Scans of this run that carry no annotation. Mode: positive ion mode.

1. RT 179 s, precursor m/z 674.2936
m/z	intensité
163.076	1000
343.150	459
149.061	291
337.150	247
439.077	228
201.022	216
345.154	216
398.019	213
164.088	203
332.153	203
550.080	203
360.181	191
337.111	188
502.127	178
315.132	175
150.068	172
506.756	169
186.951	159

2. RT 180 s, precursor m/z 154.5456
m/z	intensité
105.035	1000
109.102	648
143.035	640
85.029	631
93.073	613
137.098	559
127.107	496
128.113	496
113.024	487
90.081	432
135.961	432
95.086	306
95.045	162

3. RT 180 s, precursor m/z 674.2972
m/z	intensité
163.077	1000
343.155	345
365.139	290
149.061	235
337.104	201
164.084	186
417.970	148
105.035	146
315.123	146
181.057	144
399.111	131
221.114	129
243.098	127
581.191	123
412.114	121
389.091	119
477.084	114
399.166	112

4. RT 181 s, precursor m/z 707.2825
m/z	intensité
365.138	1000
366.141	354
408.067	290
409.056	284
407.060	254
673.053	231
357.058	199
163.077	181
229.149	181
447.007	172
302.837	170
337.106	167
701.353	167
197.012	161
389.048	161
366.860	155
192.072	152
376.221	152

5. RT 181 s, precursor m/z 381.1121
m/z	intensité
323.079	1000
183.144	694
212.138	675
270.110	675
296.098	666
361.149	649
234.083	640
324.661	594
239.057	558
315.013	558
349.198	522
363.312	522
235.112	513
137.060	504
133.063	496
146.999	486
282.083	486
282.110	486

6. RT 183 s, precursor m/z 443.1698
m/z	intensité
233.081	1000
132.104	105
118.085	85
132.132	74
205.019	74
312.692	69
389.103	67
157.126	61
315.090	61
179.001	60
284.164	59
149.064	58
261.106	58
400.450	58
441.298	58
191.048	57
440.737	57
227.167	56

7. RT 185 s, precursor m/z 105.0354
m/z	intensité
105.036	1000
92.527	173

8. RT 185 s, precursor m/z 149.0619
m/z	intensité
149.062	1000
105.035	145
132.008	25
93.994	21
79.083	20
131.048	18
88.960	17
142.951	15
120.078	15
145.015	14
139.015	13
142.149	12
76.016	8
106.879	8
82.090	7
130.011	6

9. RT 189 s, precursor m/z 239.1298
m/z	intensité
163.077	1000
105.035	497
99.087	118
121.067	118
193.122	117
149.098	115
229.098	107
123.083	106
164.083	104
158.106	100
176.988	100
191.064	100
195.117	98
215.020	98
121.104	93
198.082	93
181.092	91
117.089	89

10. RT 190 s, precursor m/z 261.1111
m/z	intensité
261.111	1000
242.171	164
101.060	139
192.115	137
251.081	131
157.141	112
167.109	108
197.048	106
209.117	106
201.109	104
244.143	102
237.076	96
183.979	94
189.107	87
149.105	81
227.173	81
163.071	79
135.114	77

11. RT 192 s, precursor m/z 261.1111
m/z	intensité
261.111	1000
155.143	146
109.064	139
142.099	134
243.116	131
165.096	126
171.150	126
227.164	126
215.090	124
94.071	121
123.077	116
232.828	116
225.143	114
160.986	109
191.064	104
236.911	104
165.124	99
207.134	99

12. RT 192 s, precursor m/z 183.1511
m/z	intensité
156.140	1000
183.151	611
157.143	114
97.969	69
123.083	64
159.970	55
165.094	52
153.024	43
157.176	42
150.956	40
140.910	37
141.834	36
137.099	35
155.902	35
170.984	35
85.068	31
147.078	31
153.056	31

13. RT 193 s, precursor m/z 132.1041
m/z	intensité
132.103	1000
86.097	526
87.104	166
113.059	120

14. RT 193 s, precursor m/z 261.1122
m/z	intensité
261.112	1000
183.112	154
207.143	122
129.051	116
160.055	114
167.115	108
126.096	106
105.068	104
197.828	104
162.070	102
243.200	96
220.910	89
257.873	87
233.074	85
125.058	83
149.137	77
244.131	73
201.990	65

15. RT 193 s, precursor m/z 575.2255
m/z	intensité
365.138	1000
337.106	695
261.111	465
366.144	175
338.115	163
337.153	162
262.116	152
263.170	75
168.918	72
270.136	72
233.075	71
532.305	71
416.057	66
527.272	66
256.929	62
329.121	62
343.045	62
75.971	61

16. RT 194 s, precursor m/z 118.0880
m/z	intensité
118.088	1000
99.066	253
101.046	172

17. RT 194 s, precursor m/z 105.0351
m/z	intensité
105.036	1000
103.050	172

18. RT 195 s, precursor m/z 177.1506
m/z	intensité
159.053	1000
167.048	958
119.055	917
146.960	875
157.034	861
117.938	833
164.061	819
113.097	625
141.092	222
158.037	194
134.005	139

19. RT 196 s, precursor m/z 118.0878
m/z	intensité
118.088	1000
99.044	113
100.024	111
100.077	101

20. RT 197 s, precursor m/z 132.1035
m/z	intensité
132.104	1000
86.097	535
109.031	117
110.021	109
88.943	99
103.094	99
113.966	99
86.119	85
113.061	78
89.050	25

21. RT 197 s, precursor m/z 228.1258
m/z	intensité
149.062	1000
105.034	220
211.099	212
123.046	101
209.154	91
150.064	83
212.133	78
151.118	75
163.153	74
103.924	72
117.093	65
139.115	64
155.072	61
120.061	60
204.962	60
130.063	59
167.146	59
127.114	58

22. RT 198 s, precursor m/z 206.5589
m/z	intensité
179.000	1000
195.048	841
198.810	831
160.992	802
184.087	782
105.033	633
171.103	633
145.022	624
179.102	594
194.082	584
132.090	564
165.121	525
192.968	525
164.048	505
196.965	485
131.071	445
126.063	435
197.018	435

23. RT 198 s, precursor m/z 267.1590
m/z	intensité
267.161	1000
105.035	276
121.104	268
223.143	264
251.141	260
152.116	252
179.001	248
81.050	224
231.135	224
89.061	211
245.048	195
195.136	171
208.142	171
220.034	171
251.207	163
141.129	159
210.085	154
265.025	150

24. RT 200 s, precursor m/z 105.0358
m/z	intensité
105.034	1000
77.049	294
90.020	256
103.052	235

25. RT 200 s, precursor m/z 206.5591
m/z	intensité
105.035	1000
197.013	452
160.085	400
204.055	374
107.093	336
106.036	323
195.053	284
145.022	258
189.097	258
171.109	245
178.124	245
153.024	239
197.090	239
179.001	226
87.054	168
178.193	39

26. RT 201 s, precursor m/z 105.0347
m/z	intensité
105.035	1000
86.375	16

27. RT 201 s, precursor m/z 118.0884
m/z	intensité
118.088	1000
87.043	185
100.047	170
109.045	145

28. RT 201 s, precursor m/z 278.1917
m/z	intensité
278.191	1000
117.068	878
145.021	863
233.133	702
202.082	534
266.097	496
247.090	481
219.108	473
203.119	466
129.078	450
93.077	443
105.072	443
218.107	435
261.155	420
105.033	412
99.046	405
103.058	405
147.119	405

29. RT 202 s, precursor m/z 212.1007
m/z	intensité
149.061	1000
105.035	345
150.065	239
153.092	40
191.037	33
79.029	31
175.149	31
169.088	31
159.052	30

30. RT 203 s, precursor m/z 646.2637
m/z	intensité
315.124	1000
149.061	882
337.107	469
316.126	288
332.147	267
555.257	141
449.067	139
574.552	139
89.005	133
185.099	133
517.222	130
414.983	126
158.116	124
317.130	120
333.128	120
346.095	120
199.149	118
408.091	118

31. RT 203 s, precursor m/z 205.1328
m/z	intensité
105.036	1000
205.130	390
187.095	282
195.052	245
127.078	216
130.153	203
141.094	199
123.085	195
188.105	170
197.009	154
199.037	141
119.087	112

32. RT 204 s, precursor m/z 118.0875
m/z	intensité
118.087	1000
99.093	107
99.044	91
91.055	81
101.062	72

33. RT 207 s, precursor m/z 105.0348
m/z	intensité
105.036	1000
97.990	106
81.014	64

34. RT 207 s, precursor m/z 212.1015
m/z	intensité
149.061	1000
105.035	318
150.063	65
102.979	40
133.107	39
95.090	34
165.088	33
123.046	33
149.134	33
148.899	31
195.169	31
195.103	31

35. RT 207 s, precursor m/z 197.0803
m/z	intensité
197.081	1000
179.107	341
111.927	313
151.971	304
105.036	244
109.065	235
156.966	235
91.055	221
151.100	221
188.141	189
119.091	161

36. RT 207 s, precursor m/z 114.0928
m/z	intensité
114.091	1000
86.072	237
94.048	165
97.032	122

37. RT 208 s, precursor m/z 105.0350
m/z	intensité
105.035	1000
99.028	200
81.012	186
94.950	137

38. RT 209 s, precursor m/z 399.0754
m/z	intensité
399.075	1000
311.193	477
233.083	451
181.895	431
307.155	386
337.102	386
105.907	379
156.044	359
197.018	353
160.995	346
134.044	340
231.088	333
234.165	314
202.114	281
283.172	242
345.246	242
149.064	229
293.194	229

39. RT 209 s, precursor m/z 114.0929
m/z	intensité
114.093	1000
102.977	61
102.943	38

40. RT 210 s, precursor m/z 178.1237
m/z	intensité
178.127	1000
124.976	497
157.053	396
117.936	349
161.097	343
119.050	296
81.870	278
150.095	249
161.047	249
110.063	231
161.805	166

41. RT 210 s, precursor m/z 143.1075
m/z	intensité
143.108	1000
125.986	661
107.083	611
125.103	554
81.070	545
125.061	496
120.982	455
97.968	430
127.112	430
97.101	380
133.063	372
102.969	364
84.960	339
85.062	289

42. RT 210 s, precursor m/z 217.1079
m/z	intensité
160.992	1000
195.051	855
204.063	362
179.013	336
186.045	315
133.104	298
205.095	285
155.017	281
215.023	272
196.056	260
201.110	247
199.129	243
173.033	234
198.009	234
141.089	208
105.051	200
153.099	192
105.037	136

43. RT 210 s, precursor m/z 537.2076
m/z	intensité
337.107	1000
298.971	401
280.952	342
149.064	320
223.125	311
221.135	306
105.035	266
225.039	261
226.117	248
301.016	234
263.070	225
337.161	216
535.267	216
237.064	212
275.056	207
405.178	207
330.142	203
222.096	198

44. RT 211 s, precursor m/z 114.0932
m/z	intensité
114.093	1000
87.056	120

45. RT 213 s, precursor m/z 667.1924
m/z	intensité
353.084	1000
507.163	214
638.039	199
338.106	194
440.954	191
296.906	183
229.998	180
610.176	177
305.096	174
317.979	174
117.054	169
500.195	169
351.166	160
665.323	160
241.152	157
354.079	155
448.984	155
241.102	152

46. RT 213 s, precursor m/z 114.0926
m/z	intensité
114.094	1000
86.061	203
95.082	184
109.996	29

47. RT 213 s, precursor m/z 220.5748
m/z	intensité
109.068	1000
105.034	904
197.015	904
201.146	904
178.998	808
203.127	767
128.983	753
179.067	740
84.081	726
213.082	712
177.067	644
218.077	575
142.977	534
160.996	479

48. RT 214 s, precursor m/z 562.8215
m/z	intensité
344.183	1000
463.752	928
337.106	818
365.127	641
199.150	597
251.120	520
171.153	481
163.112	458
342.184	437
455.261	437
167.048	425
351.195	414
405.222	414
195.112	409
355.159	409
377.026	403
226.981	398
251.149	381

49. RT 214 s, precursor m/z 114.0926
m/z	intensité
114.094	1000
95.049	491
87.918	308
100.942	284

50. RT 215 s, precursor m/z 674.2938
m/z	intensité
163.078	1000
365.142	797
149.060	707
343.150	365
315.119	312
211.097	290
655.327	274
101.022	267
150.075	256
215.066	248
315.217	248
428.972	241
227.059	226
507.714	222
416.061	218
105.037	211
327.086	211
212.054	203

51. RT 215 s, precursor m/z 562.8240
m/z	intensité
337.105	1000
251.130	827
353.086	541
344.183	518
365.135	482
217.132	414
245.122	396
526.231	364
550.550	327
199.143	318
405.219	295
166.116	286
161.102	277
247.096	268
454.734	268
261.097	264
460.983	264
525.187	264

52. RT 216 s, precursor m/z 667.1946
m/z	intensité
353.078	1000
354.075	535
337.099	434
233.080	277
117.076	255
563.617	226
169.107	214
569.242	208
268.062	204
355.090	201
386.976	201
609.302	198
163.071	195
286.941	192
472.980	192
372.206	173
129.067	167
151.112	167

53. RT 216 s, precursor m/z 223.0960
m/z	intensité
223.098	1000
141.002	560
143.115	515
189.129	515
109.103	470
199.135	463
195.047	455
205.090	433
95.086	425
121.063	425
163.112	410
201.154	373
115.073	366
119.087	366
137.099	366
204.842	351
205.121	343
144.832	299

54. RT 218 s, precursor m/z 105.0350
m/z	intensité
105.034	1000
90.020	185

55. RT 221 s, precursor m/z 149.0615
m/z	intensité
149.062	1000
105.034	140
107.049	37
99.004	22
96.989	20
98.976	20
87.928	20
104.080	19
81.920	19
114.080	18
119.057	18
137.826	17
130.017	17
110.980	15
88.982	14
121.032	13
131.939	13
106.036	11

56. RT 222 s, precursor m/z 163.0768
m/z	intensité
163.076	1000
105.036	480
145.103	125
142.934	124
106.040	120
142.000	120
119.052	112
136.077	110
83.092	104
145.086	102
127.994	90
107.047	31

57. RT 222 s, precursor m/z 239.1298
m/z	intensité
163.078	1000
105.034	769
239.130	333
222.066	289
183.071	234
215.040	227
196.131	223
229.082	212
96.091	209
195.053	209
164.084	205
133.097	198
153.090	183
180.109	183
193.095	183
132.102	179
179.006	172
221.155	172

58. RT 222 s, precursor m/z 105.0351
m/z	intensité
105.034	1000
103.528	310
85.648	245
89.461	208
96.334	172

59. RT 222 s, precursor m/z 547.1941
m/z	intensité
337.106	1000
338.108	185
233.080	160

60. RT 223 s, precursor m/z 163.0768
m/z	intensité
163.077	1000
105.035	577
153.070	197
131.164	163
106.044	154
137.027	149
127.040	140
77.003	134
118.151	129
146.076	103
112.843	100
143.994	26

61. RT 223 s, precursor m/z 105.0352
m/z	intensité
105.035	1000
77.040	187

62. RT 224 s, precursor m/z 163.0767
m/z	intensité
163.076	1000
105.035	425
140.024	252
130.044	209
106.041	203
145.062	190
89.051	177
126.970	177
151.080	170
84.958	144
129.096	141
147.046	49

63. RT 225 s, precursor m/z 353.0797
m/z	intensité
353.080	1000
351.218	947
305.131	628
351.130	602
168.036	549
351.304	522
271.166	496
178.995	469
249.047	469
333.201	460
335.232	434
330.004	425
149.061	407
152.101	407
301.006	407
313.050	398
304.159	381
351.255	381

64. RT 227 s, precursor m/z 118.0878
m/z	intensité
118.088	1000
99.994	260

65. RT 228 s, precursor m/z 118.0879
m/z	intensité
118.089	1000
91.055	117

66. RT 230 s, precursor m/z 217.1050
m/z	intensité
105.035	1000
217.108	725
195.051	504
197.012	356
160.997	352
183.106	343
201.155	284
97.068	271
179.001	254
196.056	254
207.062	254
157.026	250
127.076	237
110.102	233
215.025	208
204.061	203
106.060	195
182.110	182

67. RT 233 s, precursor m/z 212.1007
m/z	intensité
149.062	1000
105.036	402
150.064	90
208.925	50
203.065	49
153.093	40
123.046	40
153.058	37
162.040	35
151.066	34
139.113	33
106.036	31

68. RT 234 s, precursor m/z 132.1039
m/z	intensité
132.103	1000
86.098	643
107.917	98
87.099	95
113.965	77
113.076	24

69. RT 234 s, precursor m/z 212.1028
m/z	intensité
149.061	1000
105.035	744
150.066	158
195.124	59
96.091	58
109.108	57
153.093	57
99.045	54
106.039	51
191.062	50
196.129	50
151.195	46
165.027	46
96.052	45
101.038	43
123.045	43
170.065	43
147.122	40

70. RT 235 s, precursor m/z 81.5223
m/z	intensité
79.021	1000

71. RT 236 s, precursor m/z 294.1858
m/z	intensité
160.994	1000
186.083	910
215.084	846
277.210	846
281.993	834
164.083	782
186.894	770
200.071	731
250.046	693
269.026	680
119.087	667
240.994	654
197.015	603
267.065	603
221.070	590
211.045	577
265.092	577
205.155	539

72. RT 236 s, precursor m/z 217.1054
m/z	intensité
179.000	1000
217.109	972
181.084	953
197.010	953
105.034	915
199.096	773
183.112	651
191.031	642
106.042	613
102.130	604
195.052	576
181.121	538
194.019	528
215.023	519
160.989	481
201.115	472
109.062	453
133.924	425

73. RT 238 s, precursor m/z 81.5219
m/z	intensité
79.021	1000

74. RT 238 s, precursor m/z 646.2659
m/z	intensité
149.062	1000
337.106	767
315.124	507
316.121	384
332.150	270
150.066	187
523.557	172
452.013	155
316.146	151
336.985	146
332.182	143
365.135	141
338.114	138
333.154	136
444.086	134
267.161	129
203.116	126
194.226	119

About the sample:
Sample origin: Homo sapiens
MS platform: maXis
Preparation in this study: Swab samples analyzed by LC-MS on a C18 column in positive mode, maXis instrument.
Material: surfboard swab
Method: C18 column, positive mode, maXis
Study: Surferbiome London
